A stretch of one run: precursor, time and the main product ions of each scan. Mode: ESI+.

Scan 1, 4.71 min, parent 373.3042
LARGE [above 30% of base peak]: 233.1103 355.2228 356.1721 328.2032 290.1175
MEDIUM [10-30%]: 310.2208 187.1163 357.0515 341.1922 329.1894 292.2467 151.1181 275.1879 257.1094
SMALL [below 10%]: 271.1842 210.1228 338.3269 337.2983 284.3038 234.1485 290.9627 235.1784

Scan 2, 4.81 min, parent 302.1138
LARGE [above 30% of base peak]: 284.1813 285.2496
MEDIUM [10-30%]: 257.1931 239.1557 199.1713 270.2562
SMALL [below 10%]: 246.0167 157.1697 260.1858 243.2986 258.0267 229.1182 256.3223 242.0014 189.1298 194.0261 188.0024 252.1167 211.0885 274.0756 130.9790 248.0833

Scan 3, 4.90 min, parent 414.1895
LARGE [above 30% of base peak]: 397.2938 396.2442 356.2697 351.2349 369.2090
MEDIUM [10-30%]: 355.2797 333.1531 255.1504 382.2745
SMALL [below 10%]: 324.2973 283.3346 325.2179 329.0838 323.1278 335.2482 354.2557 311.2383 364.3329 208.0674 339.3044 269.1996 292.2580

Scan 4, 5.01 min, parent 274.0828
LARGE [above 30% of base peak]: 257.2383 239.1955
MEDIUM [10-30%]: 127.0290 161.0105 193.8409 238.1747 175.1693 256.1701
SMALL [below 10%]: 190.1868 162.0522 210.1272 100.1091 228.2481 171.0210 232.0324 57.0802

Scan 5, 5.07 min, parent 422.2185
LARGE [above 30% of base peak]: 404.2274
MEDIUM [10-30%]: 377.2744 359.2214
SMALL [below 10%]: 386.2169 405.2192 390.3192 265.0885 341.2437 387.3018

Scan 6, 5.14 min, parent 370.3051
LARGE [above 30% of base peak]: 352.2597 325.2057 307.1148 353.3194
MEDIUM [10-30%]: 335.2649 289.0984 224.0984 338.1823 328.1184 312.0988 317.3301 240.2139 334.2718 195.1231
SMALL [below 10%]: 242.2002 285.0374 324.2568 241.1409 298.2026 310.3568 320.2744 329.0849

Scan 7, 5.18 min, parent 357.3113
LARGE [above 30% of base peak]: 339.2903 340.2814 294.3331
MEDIUM [10-30%]: 170.1826 245.1955 276.2614 312.2370 325.3677 257.2038 321.2097
SMALL [below 10%]: 307.2633 115.0884 227.1914 241.1912 341.2018 303.2480 274.1889 327.0833 256.2747 239.2949 304.2553 231.2150

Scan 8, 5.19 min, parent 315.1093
LARGE [above 30% of base peak]: 128.1431 129.1465
MEDIUM [10-30%]: 271.1264 297.1839 130.1499 102.1091 94.0564 109.0655 283.1164 269.1851 94.9690 147.0775

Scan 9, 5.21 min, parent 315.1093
LARGE [above 30% of base peak]: 297.1772
MEDIUM [10-30%]: 129.0929 283.2474 128.1267 187.1400 280.2432 279.1971 298.1479
SMALL [below 10%]: 268.7866 273.0762 186.1319 171.1053 270.1459 272.2782 239.1813 172.1492 142.1429 299.3544 188.0423 201.1709 274.1818 216.1291

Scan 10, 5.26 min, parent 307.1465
LARGE [above 30% of base peak]: 289.1494 290.1394
SMALL [below 10%]: 220.9969 272.2393 249.0256 237.1672 271.1010 246.9866 220.0812

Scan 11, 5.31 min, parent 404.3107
LARGE [above 30% of base peak]: 386.2213 247.0672 276.2113
MEDIUM [10-30%]: 185.1101 341.2562 359.2037 294.2975
SMALL [below 10%]: 228.1031 387.2933 232.9942 323.2816 372.2822 321.1558 172.0934

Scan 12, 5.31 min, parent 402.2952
LARGE [above 30% of base peak]: 385.1665 233.0833
MEDIUM [10-30%]: 206.0726
SMALL [below 10%]: 366.2225 170.0956 383.3275 276.1949 384.1861 128.9528 168.0987 384.3342 125.0961 260.1357 201.1023 275.2000 175.1116 170.1175 101.8877

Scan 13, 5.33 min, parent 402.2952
LARGE [above 30% of base peak]: 357.1649 339.2317 384.2490
MEDIUM [10-30%]: 385.2399 233.0417 366.2824 344.2119
SMALL [below 10%]: 370.2401 304.3202 321.2335 275.0261 297.1982 365.3666 135.0440 317.0523 342.2892 223.2032 367.3470

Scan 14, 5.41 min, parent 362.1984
LARGE [above 30% of base peak]: 345.1972 279.1088
MEDIUM [10-30%]: 206.0923
SMALL [below 10%]: 344.4282 157.0735 159.2075 328.3135

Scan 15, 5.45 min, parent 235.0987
LARGE [above 30% of base peak]: 206.0811 189.1486 217.1928 151.9312 218.1302 139.9962
MEDIUM [10-30%]: 170.0768
SMALL [below 10%]: 139.0174 124.9960 175.1156 165.1706 199.0946 204.0883 181.1724 200.1375 128.8780 179.1675 149.1517 99.1139 131.1683

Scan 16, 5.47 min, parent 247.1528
LARGE [above 30% of base peak]: 229.1538 113.0341
MEDIUM [10-30%]: 187.0931 163.0746 165.2016 177.0927 191.0618 230.2627 219.1634 159.0986 123.0794 189.0366
SMALL [below 10%]: 131.0007 171.0878 218.0886 183.0977 151.1502 173.1061 205.9413 210.9773 166.0767 205.1235

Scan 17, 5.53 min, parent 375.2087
LARGE [above 30% of base peak]: 375.2104
MEDIUM [10-30%]: 357.1340 221.0502
SMALL [below 10%]: 358.2534 292.1404 233.0588 234.1776 293.1702 235.0348 244.1751 311.2501 200.1784 343.2341

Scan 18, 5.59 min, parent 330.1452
LARGE [above 30% of base peak]: 294.2220 312.2715 285.1261
MEDIUM [10-30%]: 172.0967 313.2122 270.1608
SMALL [below 10%]: 202.1032 216.2022 254.0661 186.1444 277.1615 295.2886 230.2003 286.1324 198.2103 201.1219 227.1590 276.1839 158.0124 298.1635 200.2433 245.0972

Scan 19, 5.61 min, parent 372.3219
LARGE [above 30% of base peak]: 354.2493 327.1619 356.1640 355.4388 296.2942 290.1886 309.2747
MEDIUM [10-30%]: 260.1959 307.2469 242.1410 259.1863 340.3800 328.0412 291.2089 194.0637 308.2642
SMALL [below 10%]: 222.1974 129.1611 158.1194 277.1818 147.1394 293.3133

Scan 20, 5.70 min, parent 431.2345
LARGE [above 30% of base peak]: 320.8982 318.9165
MEDIUM [10-30%]: 413.2407 221.0447 208.9684
SMALL [below 10%]: 414.2663 233.0937 210.9399 343.0384 362.2015 119.0923

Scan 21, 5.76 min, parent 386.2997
LARGE [above 30% of base peak]: 368.2022 369.2019 350.2643
MEDIUM [10-30%]: 145.0903 272.0611 348.2853 290.3455
SMALL [below 10%]: 297.9852 330.2723 234.2376 309.1000 341.9259 312.1788 341.2312 244.1349 232.2102 350.9456 212.0869 221.0123 222.0621 243.0074 179.1684

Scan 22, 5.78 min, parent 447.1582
LARGE [above 30% of base peak]: 429.3192 430.3110
MEDIUM [10-30%]: 289.0782 411.3803 233.1447
SMALL [below 10%]: 307.1820 413.3582 412.3377 249.1887 141.1725 331.1448 428.3471 415.3625 349.3448 393.1475 384.3162 250.1353 223.1942 359.1575 221.1506 414.4208 293.2542

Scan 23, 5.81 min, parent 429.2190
LARGE [above 30% of base peak]: 429.2202
MEDIUM [10-30%]: 98.9841 208.9527
SMALL [below 10%]: 360.1497 221.1105 359.0279 319.1464 341.0174 133.0645 149.0445 318.9207 343.1465

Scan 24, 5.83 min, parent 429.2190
LARGE [above 30% of base peak]: 318.9682
MEDIUM [10-30%]: 341.0224 411.3044 208.8954
SMALL [below 10%]: 360.0937 339.2689 221.1732 397.3835 412.3131 279.1935

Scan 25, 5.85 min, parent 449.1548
LARGE [above 30% of base peak]: 393.0609 431.1971
MEDIUM [10-30%]: 432.4611
SMALL [below 10%]: 391.2813 249.1511 413.2998 404.1580 389.3113 224.0238 414.3142 390.3054 337.1235

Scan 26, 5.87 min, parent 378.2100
LARGE [above 30% of base peak]: 361.1491 295.0667
MEDIUM [10-30%]: 360.1771 251.0327
SMALL [below 10%]: 207.9989 294.1244 171.1339 173.0951 221.0417 237.2542 170.0030 359.2517

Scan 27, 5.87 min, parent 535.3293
LARGE [above 30% of base peak]: 224.0829 207.0564
MEDIUM [10-30%]: 226.0803 334.2343 209.0537 224.1246
SMALL [below 10%]: 179.0624 315.0870 213.1368 125.0149 210.1087 348.2151 500.3364 308.1787 128.9520 318.2405 336.2533

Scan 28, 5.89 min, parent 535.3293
LARGE [above 30% of base peak]: 223.9693 294.1939 312.2131
MEDIUM [10-30%]: 225.9993 517.2314 292.1447 310.1393 206.9449
SMALL [below 10%]: 518.3141 276.2438 225.0851

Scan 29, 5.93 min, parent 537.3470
LARGE [above 30% of base peak]: 300.0613 299.0610 282.0510 149.0446 226.0797 281.0506 416.0362 224.0827 209.0532 207.0566
MEDIUM [10-30%]: 150.0440 360.0261 415.0359 223.0631 345.9766 167.0555 344.9765 342.0172 221.0855 350.2270 222.0845
SMALL [below 10%]: 128.9538

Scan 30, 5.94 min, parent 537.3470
LARGE [above 30% of base peak]: 224.0313 520.1899 226.0137 296.2435
MEDIUM [10-30%]: 519.4293 294.2268 504.1102 206.9792 312.2166
SMALL [below 10%]: 314.1808 282.0508 209.0044 281.0568 479.4100 225.0211 278.2242

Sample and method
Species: Mus musculus
MS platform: LTQ Orbitrap Velos
Preparation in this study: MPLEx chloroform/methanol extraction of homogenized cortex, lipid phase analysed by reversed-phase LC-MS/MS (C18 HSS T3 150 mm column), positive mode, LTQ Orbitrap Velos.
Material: brain cortex
Treatment: West Nile virus E218A mutant
Strain: C57BL/6J
Method: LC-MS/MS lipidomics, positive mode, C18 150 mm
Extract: MPLEx chloroform/methanol, lipid phase
Time: 6 days
Project: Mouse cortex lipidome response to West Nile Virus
